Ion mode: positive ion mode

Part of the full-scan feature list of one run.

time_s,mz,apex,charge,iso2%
837,245.887,2.1e1,-,-
837,144.986,1.7e1,-,-
837,256.918,1.1e1,-,-
837,702.578,9.1e0,-,-
838,158.968,2.6e1,-,-
838,165.994,1.9e1,-,-
839,110.019,2.8e1,-,-
839,142.998,1.8e1,-,-
839,364.351,9.1e0,-,-
839,839.574,8.1e0,-,-
840,113.967,1.8e1,-,-
840,614.492,1.3e1,-,-
840,658.506,1.2e1,-,-
841,145.958,3.2e1,-,-
841,113.521,9.1e0,-,-
842,182.969,3.7e1,-,-
842,284.916,2.5e1,-,-
843,241.892,2.2e1,-,-
843,834.612,1.7e1,-,-
843,182.193,9.6e0,-,-
843,140.962,9.0e0,-,-
844,117.965,1.3e1,-,-
844,355.281,1.0e1,-,-
845,110.019,2.6e1,-,-
845,101.011,1.4e1,-,-
845,256.923,1.2e1,-,-
845,140.999,4.8e1,-,-
845,186.982,4.0e1,-,-
845,284.920,1.9e1,-,-
846,401.293,1.0e1,-,-
846,140.959,9.7e0,-,-
847,241.892,2.2e1,-,-
848,352.327,2.2e1,1,-
848,138.983,1.1e1,-,-
848,142.994,2.0e1,-,-
848,185.999,1.1e1,-,-
849,335.158,2.5e1,1,-
850,702.538,1.1e1,-,-
850,658.498,1.1e1,-,-
850,466.443,1.1e1,-,-
851,286.911,1.2e1,-,-
852,494.459,9.1e0,-,-
852,438.395,1.2e1,-,-
852,138.979,1.1e1,-,-
852,117.962,1.1e1,-,-
852,424.380,9.1e0,-,-
853,223.993,2.5e1,-,-
853,313.914,1.1e1,-,-
853,114.017,9.1e0,-,-
854,165.996,2.1e1,-,-
854,158.964,1.7e1,-,-
854,291.887,8.6e0,-,-
854,711.485,2.0e1,-,-
854,110.021,1.7e1,-,-
855,182.969,3.5e1,-,-
855,531.412,2.4e1,-,-
855,633.421,1.3e1,-,-
856,256.925,1.1e1,-,-
856,452.425,1.0e1,-,-
856,608.626,1.1e1,-,-
857,570.471,1.5e1,-,-
857,606.615,1.0e1,-,-
858,380.348,1.0e1,-,-
858,702.539,9.7e0,-,-
858,600.415,9.3e0,-,-
858,633.427,2.7e1,-,-
858,453.793,1.4e1,-,-
858,571.468,1.4e1,-,-
859,165.993,1.9e1,-,-
860,112.520,3.8e1,-,-
861,580.609,1.3e1,-,-
861,480.465,1.1e1,-,-
862,243.891,5.0e1,-,-
862,452.409,1.3e1,-,-
862,142.993,2.0e1,-,-
863,606.601,1.1e1,-,-
863,185.994,9.1e0,-,-
863,570.454,8.1e0,-,-
863,178.994,9.1e0,-,-
864,186.988,3.0e1,-,-
864,422.388,1.3e1,-,-
864,632.623,1.2e1,-,-
865,378.355,1.0e1,-,-
865,357.279,9.1e0,-,-
865,144.985,1.9e1,-,-
865,466.433,1.7e1,-,-
865,453.785,1.2e1,-,-
865,590.575,1.1e1,-,-
866,101.073,3.0e1,-,-
866,256.917,1.5e1,-,-
866,364.349,1.0e1,-,-
867,141.987,4.1e1,-,-
867,284.914,2.5e1,-,-
867,165.996,1.9e1,-,-
867,138.982,1.1e1,-,-
867,518.481,9.1e0,-,-
867,496.482,1.3e1,-,-
867,597.626,9.1e0,-,-
868,245.886,2.6e1,-,-
868,141.963,2.1e1,-,-
